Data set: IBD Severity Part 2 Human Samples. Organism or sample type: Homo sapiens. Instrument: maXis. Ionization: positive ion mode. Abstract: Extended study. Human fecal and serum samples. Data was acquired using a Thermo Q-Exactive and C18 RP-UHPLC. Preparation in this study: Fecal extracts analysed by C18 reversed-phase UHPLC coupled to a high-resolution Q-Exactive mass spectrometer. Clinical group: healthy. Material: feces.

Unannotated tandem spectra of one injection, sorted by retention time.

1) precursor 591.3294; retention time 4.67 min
89.061 (22), 126.092 (20), 166.086 (31), 168.101 (28), 180.101 (34), 299.058 (37), 299.139 (476), 300.143 (98), 301.151 (27), 303.168 (31), 343.164 (56), 344.175 (153), 345.181 (149), 346.188 (49), 348.204 (40), 349.210 (28), 392.200 (55), 393.194 (31), 405.213 (23), 406.213 (83), 407.213 (25), 421.242 (39), 422.233 (27), 448.216 (32), 464.215 (203), 465.226 (139), 466.235 (999), 467.237 (254), 468.243 (55), 469.252 (28), 470.265 (188), 471.259 (30), 519.270 (23), 589.260 (20), 589.293 (30)

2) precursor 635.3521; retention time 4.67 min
120.078 (38), 126.090 (41), 148.073 (88), 166.081 (43), 168.064 (37), 174.055 (43), 180.102 (999), 181.106 (51), 202.083 (177), 203.088 (47), 204.063 (45), 206.080 (61), 257.164 (50), 289.153 (97), 313.118 (160), 314.120 (37), 327.171 (101), 328.175 (41), 329.144 (43), 331.164 (817), 332.168 (162), 345.142 (46), 347.126 (51), 347.159 (551), 348.159 (43), 401.173 (62), 402.182 (60), 419.182 (39), 460.188 (164), 461.192 (182), 462.197 (122), 470.260 (100), 559.263 (48), 601.268 (383), 602.263 (125), 635.351 (94)

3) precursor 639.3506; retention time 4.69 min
168.064 (24), 180.102 (999), 181.105 (125), 257.164 (21), 332.164 (24), 345.180 (22), 347.161 (468), 348.164 (100), 470.267 (95), 471.270 (33)

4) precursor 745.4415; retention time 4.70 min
180.103 (182), 206.878 (44), 210.153 (48), 221.089 (107), 260.088 (130), 303.177 (46), 315.054 (44), 326.125 (46), 327.156 (40), 328.166 (685), 332.167 (55), 333.194 (41), 335.199 (69), 337.133 (42), 392.252 (43), 442.266 (46), 451.237 (163), 452.229 (41), 452.255 (46), 453.247 (999), 454.252 (354), 455.259 (68), 461.695 (44), 541.147 (44), 595.355 (54), 618.317 (74), 619.358 (41), 622.028 (41), 632.947 (40), 634.312 (46), 643.254 (44), 652.198 (53), 675.234 (43), 743.405 (50)

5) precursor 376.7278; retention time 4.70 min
55.055 (65), 70.065 (115), 72.080 (925), 87.080 (109), 91.053 (112), 97.063 (61), 106.065 (65), 112.086 (63), 118.064 (90), 120.082 (62), 135.067 (155), 135.116 (106), 136.075 (183), 146.060 (605), 147.046 (68), 157.108 (63), 158.092 (89), 159.100 (320), 165.056 (109), 175.119 (398), 182.082 (111), 201.099 (999), 202.103 (113), 224.201 (255), 225.205 (66), 242.128 (73), 245.126 (65), 259.155 (77), 276.183 (64), 286.119 (96), 303.146 (126), 305.162 (481), 306.162 (97), 320.171 (625), 321.174 (92), 375.210 (60)

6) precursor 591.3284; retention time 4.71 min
126.092 (112), 166.088 (57), 180.101 (373), 257.191 (65), 271.150 (73), 285.121 (59), 297.123 (224), 299.141 (161), 313.111 (68), 342.902 (54), 343.167 (389), 344.173 (479), 345.179 (551), 346.181 (83), 463.207 (69), 464.216 (770), 465.139 (85), 465.224 (195), 466.234 (383), 467.240 (97), 468.251 (72), 469.277 (65), 470.266 (999), 471.264 (156), 589.300 (98)

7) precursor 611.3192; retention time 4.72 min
98.059 (27), 103.054 (46), 118.065 (36), 120.081 (999), 121.084 (92), 135.117 (35), 138.127 (23), 146.060 (195), 147.063 (28), 147.117 (20), 153.127 (26), 164.070 (29), 166.086 (52), 168.100 (23), 177.103 (90), 180.101 (176), 181.107 (26), 182.154 (493), 183.157 (84), 186.055 (29), 203.080 (79), 210.149 (446), 211.151 (55), 221.092 (943), 222.095 (131), 282.112 (23), 291.171 (24), 293.186 (26), 299.139 (26), 329.224 (78), 355.201 (63), 430.233 (88)

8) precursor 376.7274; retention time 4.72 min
72.081 (582), 87.081 (78), 112.087 (266), 116.069 (164), 118.066 (123), 119.069 (78), 120.080 (212), 123.043 (168), 126.094 (72), 135.068 (211), 135.118 (179), 136.074 (238), 146.060 (999), 158.090 (148), 159.099 (658), 165.054 (313), 166.059 (71), 175.118 (723), 182.083 (95), 201.099 (930), 202.103 (99), 203.114 (105), 224.202 (345), 232.139 (74), 252.191 (92), 261.122 (70), 276.180 (142), 286.117 (136), 286.184 (114), 303.148 (187), 304.146 (75), 305.160 (698), 306.166 (92), 320.171 (597), 321.176 (214), 343.163 (85)

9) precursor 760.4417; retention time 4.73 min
146.055 (53), 180.100 (230), 222.136 (53), 293.195 (80), 333.156 (55), 343.165 (985), 344.168 (303), 345.180 (82), 456.251 (116), 468.249 (999), 469.251 (249), 470.264 (74), 593.334 (64), 644.017 (54), 758.408 (89)

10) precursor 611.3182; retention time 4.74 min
97.063 (23), 98.059 (21), 103.052 (36), 108.081 (39), 118.066 (49), 120.081 (999), 121.084 (94), 126.090 (26), 135.118 (56), 146.059 (115), 147.063 (20), 148.074 (43), 150.092 (42), 153.128 (39), 164.069 (34), 166.087 (140), 167.091 (37), 168.101 (82), 177.103 (83), 180.102 (141), 182.154 (345), 183.159 (55), 203.082 (80), 210.149 (425), 211.153 (39), 221.092 (755), 222.096 (102), 273.163 (40), 275.177 (39), 291.174 (29), 292.176 (24), 293.186 (109), 329.221 (45), 355.201 (86), 430.233 (74)

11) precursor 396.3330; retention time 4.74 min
98.097 (500), 108.078 (528), 124.080 (407), 180.102 (999), 236.134 (435), 272.127 (421), 296.085 (421)

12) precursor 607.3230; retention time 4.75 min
102.067 (38), 106.063 (37), 108.080 (46), 118.063 (39), 120.080 (393), 124.077 (36), 126.091 (39), 133.098 (34), 146.062 (58), 148.076 (267), 149.079 (37), 150.094 (76), 151.109 (54), 164.075 (51), 166.087 (999), 167.088 (146), 168.102 (399), 169.104 (35), 177.105 (45), 180.103 (124), 182.153 (167), 203.085 (43), 210.150 (195), 221.092 (518), 273.162 (205), 275.175 (116), 291.170 (411), 292.174 (54), 293.186 (339), 301.154 (47), 329.221 (80), 355.203 (81), 464.215 (65), 470.267 (43), 480.128 (146), 492.190 (35)

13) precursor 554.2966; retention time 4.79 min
84.045 (20), 98.059 (27), 118.064 (84), 120.081 (127), 123.116 (26), 135.117 (92), 136.075 (61), 146.059 (25), 147.116 (66), 153.126 (56), 164.071 (180), 165.053 (38), 165.127 (57), 177.101 (78), 182.081 (141), 182.154 (999), 183.157 (138), 186.055 (52), 203.082 (121), 210.149 (589), 211.153 (64), 221.093 (131), 373.212 (216), 374.216 (47)

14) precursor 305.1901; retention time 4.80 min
103.054 (38), 108.082 (40), 120.081 (122), 121.087 (51), 123.043 (163), 124.076 (163), 132.078 (39), 134.093 (38), 138.096 (51), 148.075 (67), 149.074 (50), 159.094 (44), 166.087 (72), 174.089 (40), 180.103 (130), 185.105 (53), 186.079 (49), 191.096 (46), 198.130 (104), 199.091 (56), 199.127 (46), 200.133 (51), 201.103 (39), 213.104 (105), 215.117 (388), 215.156 (78), 225.140 (41), 226.120 (61), 228.127 (152), 229.131 (183), 230.140 (126), 243.149 (999), 244.150 (137), 286.145 (42), 288.153 (58), 303.167 (107)

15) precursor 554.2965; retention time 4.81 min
81.070 (21), 84.043 (21), 91.053 (25), 98.060 (31), 112.077 (26), 118.065 (85), 120.080 (125), 123.115 (32), 126.094 (26), 135.117 (110), 136.076 (41), 142.064 (26), 146.061 (48), 147.115 (54), 153.126 (95), 164.071 (235), 165.054 (68), 165.070 (58), 165.131 (27), 175.084 (27), 177.103 (48), 182.081 (156), 182.154 (999), 183.158 (106), 186.054 (40), 203.084 (70), 210.149 (324), 211.152 (75), 221.092 (88), 222.096 (39), 355.201 (40), 373.213 (144), 374.213 (46)

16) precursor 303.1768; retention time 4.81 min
86.097 (77), 108.081 (101), 112.076 (180), 120.082 (98), 121.088 (134), 123.044 (680), 124.046 (96), 124.073 (121), 138.089 (87), 142.071 (72), 148.077 (104), 159.094 (67), 164.107 (338), 166.086 (102), 170.098 (70), 174.092 (73), 178.122 (100), 180.102 (136), 180.136 (84), 185.110 (67), 187.122 (74), 198.088 (77), 198.127 (102), 200.096 (66), 200.133 (86), 213.103 (89), 214.109 (227), 215.118 (484), 215.154 (72), 226.122 (124), 228.127 (178), 229.131 (188), 230.141 (111), 243.149 (999), 244.153 (162), 303.174 (180)

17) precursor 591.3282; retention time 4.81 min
80.053 (78), 89.059 (281), 102.067 (98), 126.091 (84), 133.087 (120), 134.094 (114), 144.079 (67), 166.088 (109), 177.110 (120), 180.101 (999), 181.108 (151), 210.102 (55), 243.147 (59), 257.166 (129), 271.131 (60), 297.160 (109), 298.163 (99), 303.173 (127), 305.188 (58), 327.147 (75), 331.171 (73), 343.165 (182), 344.171 (231), 345.178 (557), 346.177 (82), 347.162 (359), 367.162 (57), 392.207 (67), 393.204 (58), 422.245 (138), 464.216 (69), 466.233 (118), 468.169 (58), 468.247 (103), 470.265 (768), 471.266 (76)

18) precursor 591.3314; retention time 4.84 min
73.028 (78), 80.054 (77), 89.059 (148), 134.094 (91), 144.078 (54), 168.065 (125), 168.105 (62), 169.069 (72), 180.102 (999), 240.129 (59), 241.135 (77), 242.132 (57), 255.147 (125), 257.167 (56), 289.154 (63), 297.163 (125), 298.167 (57), 301.152 (71), 303.164 (61), 343.165 (205), 344.174 (458), 345.185 (438), 346.184 (63), 347.161 (259), 375.122 (55), 377.202 (89), 420.231 (161), 438.194 (58), 447.242 (62), 464.134 (102), 466.232 (75), 468.251 (112), 469.240 (57), 470.265 (773), 526.613 (54), 589.314 (62)

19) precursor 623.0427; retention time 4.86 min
73.028 (40), 80.055 (58), 89.060 (142), 133.085 (100), 177.110 (45), 331.954 (90), 351.961 (58), 373.966 (51), 393.970 (163), 395.965 (59), 413.974 (106), 415.972 (149), 455.987 (197), 457.987 (50), 475.992 (196), 477.989 (330), 540.007 (999), 541.008 (116), 558.017 (259), 559.026 (53)

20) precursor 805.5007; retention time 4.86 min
133.085 (23), 148.111 (97), 165.139 (35), 166.086 (24), 180.102 (581), 181.106 (63), 209.126 (244), 210.132 (25), 211.133 (24), 288.121 (22), 293.189 (47), 303.170 (41), 305.186 (359), 306.192 (59), 388.222 (72), 389.231 (24), 395.192 (21), 501.309 (248), 502.308 (94), 503.303 (34), 513.307 (999), 514.312 (280), 515.315 (67), 516.207 (23), 530.189 (22), 595.357 (69), 677.340 (22), 802.431 (29), 803.445 (49)

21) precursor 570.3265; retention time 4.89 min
72.081 (738), 73.083 (93), 80.055 (66), 103.054 (49), 118.066 (253), 120.052 (51), 120.081 (220), 127.112 (140), 133.087 (66), 136.075 (227), 147.043 (42), 164.070 (352), 165.055 (267), 166.086 (90), 168.103 (57), 180.101 (64), 182.081 (935), 183.080 (69), 192.068 (95), 196.168 (96), 198.186 (999), 199.190 (191), 224.160 (55), 226.179 (436), 227.184 (66), 228.103 (61), 235.108 (73), 263.139 (171), 282.113 (82), 345.137 (67), 355.274 (51), 389.244 (518), 390.245 (95), 448.137 (61), 527.332 (46), 568.251 (46)

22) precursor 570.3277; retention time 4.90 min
72.081 (999), 73.029 (67), 80.055 (109), 89.059 (162), 102.071 (65), 118.065 (153), 120.080 (163), 123.043 (73), 133.086 (162), 136.077 (250), 144.076 (136), 147.043 (43), 164.071 (356), 165.054 (361), 166.088 (44), 177.111 (73), 180.100 (60), 182.081 (685), 183.084 (97), 188.101 (43), 190.098 (41), 196.170 (111), 198.186 (794), 199.186 (61), 221.139 (42), 224.164 (115), 226.179 (304), 227.186 (65), 228.105 (51), 263.138 (218), 270.110 (42), 346.149 (40), 371.236 (47), 387.224 (64), 389.242 (259), 390.250 (77)

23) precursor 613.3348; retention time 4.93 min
89.062 (32), 102.067 (25), 103.054 (64), 118.065 (120), 120.081 (942), 121.084 (102), 126.091 (43), 133.087 (39), 146.060 (310), 147.060 (25), 155.143 (322), 156.148 (53), 164.070 (40), 166.089 (37), 175.086 (21), 177.102 (143), 178.107 (48), 180.101 (91), 184.169 (224), 203.083 (149), 204.089 (28), 212.165 (625), 213.166 (91), 221.091 (999), 222.094 (124), 223.096 (20), 278.111 (46), 282.113 (25), 315.175 (21), 331.236 (56), 357.217 (53), 358.220 (25), 361.180 (27), 432.251 (139), 485.243 (27), 486.257 (49)

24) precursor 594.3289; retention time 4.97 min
72.081 (595), 73.028 (89), 89.061 (172), 91.054 (86), 102.067 (74), 118.064 (77), 120.082 (84), 133.085 (143), 136.076 (89), 149.096 (166), 164.069 (192), 165.055 (292), 177.114 (59), 180.102 (460), 182.081 (622), 183.083 (106), 222.186 (999), 223.187 (191), 228.101 (78), 229.107 (48), 250.180 (249), 251.185 (49), 263.142 (85), 299.136 (50), 301.154 (513), 302.159 (126), 303.169 (132), 343.164 (94), 344.174 (107), 345.181 (503), 346.181 (86), 413.248 (193), 414.242 (67), 469.255 (61), 470.266 (681), 471.269 (208)

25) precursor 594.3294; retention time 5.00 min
72.080 (648), 91.054 (86), 118.064 (101), 120.081 (101), 124.080 (76), 136.077 (130), 149.095 (60), 164.070 (207), 165.057 (345), 166.086 (56), 180.103 (784), 181.105 (59), 182.082 (561), 183.085 (81), 220.169 (77), 222.185 (999), 223.189 (165), 250.180 (284), 251.181 (137), 263.143 (53), 300.145 (44), 301.154 (355), 302.153 (51), 303.172 (155), 343.164 (151), 344.172 (235), 345.179 (477), 346.187 (96), 413.244 (261), 414.239 (68), 466.226 (57), 468.251 (82), 469.249 (49), 470.265 (975), 471.265 (138), 594.328 (62)

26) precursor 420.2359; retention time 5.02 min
70.064 (27), 108.079 (24), 124.074 (22), 126.095 (31), 130.066 (323), 131.065 (22), 138.091 (22), 157.100 (26), 161.133 (28), 164.071 (31), 166.086 (487), 167.092 (42), 180.101 (110), 185.137 (26), 215.173 (24), 222.115 (29), 235.127 (35), 236.130 (34), 253.148 (20), 265.096 (21), 277.137 (24), 280.123 (41), 294.131 (22), 295.143 (999), 296.150 (241), 297.152 (28), 305.267 (22), 331.209 (22), 417.346 (48), 420.238 (21)

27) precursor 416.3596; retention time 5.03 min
96.080 (91), 99.985 (52), 107.085 (71), 108.080 (53), 126.052 (72), 126.091 (50), 130.063 (214), 155.086 (60), 158.103 (51), 161.134 (93), 166.087 (380), 180.101 (246), 230.127 (61), 249.140 (59), 274.109 (52), 277.133 (59), 294.139 (69), 295.144 (999), 330.921 (49), 398.344 (74), 414.334 (122), 416.353 (290)

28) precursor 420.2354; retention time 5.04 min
124.072 (26), 130.065 (306), 131.068 (23), 166.086 (364), 167.089 (56), 179.096 (24), 180.102 (121), 221.103 (20), 235.120 (42), 236.137 (23), 277.137 (24), 280.118 (28), 294.136 (29), 295.143 (999), 296.147 (277)

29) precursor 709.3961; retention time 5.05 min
133.085 (109), 175.097 (38), 180.103 (92), 210.122 (45), 274.111 (71), 291.136 (271), 291.180 (50), 292.074 (41), 292.118 (840), 293.121 (61), 293.181 (44), 295.127 (45), 296.138 (41), 313.149 (37), 416.221 (105), 417.201 (137), 470.267 (226), 471.267 (95), 498.110 (43), 541.321 (36), 595.349 (999), 596.348 (257), 597.346 (60), 603.676 (36)

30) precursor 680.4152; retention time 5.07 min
84.081 (304), 89.059 (55), 102.068 (62), 127.113 (71), 129.103 (199), 146.060 (488), 186.089 (71), 198.187 (228), 199.188 (60), 226.182 (200), 229.132 (70), 245.132 (144), 246.111 (70), 273.126 (127), 274.153 (192), 275.156 (101), 287.139 (73), 290.148 (115), 293.149 (155), 299.133 (56), 303.167 (69), 310.178 (999), 311.178 (307), 318.161 (74), 336.160 (429), 371.234 (323), 372.233 (95), 410.205 (67), 437.229 (54), 438.224 (62), 455.229 (715), 456.230 (182), 458.230 (62), 522.682 (57), 523.285 (63), 554.294 (61)
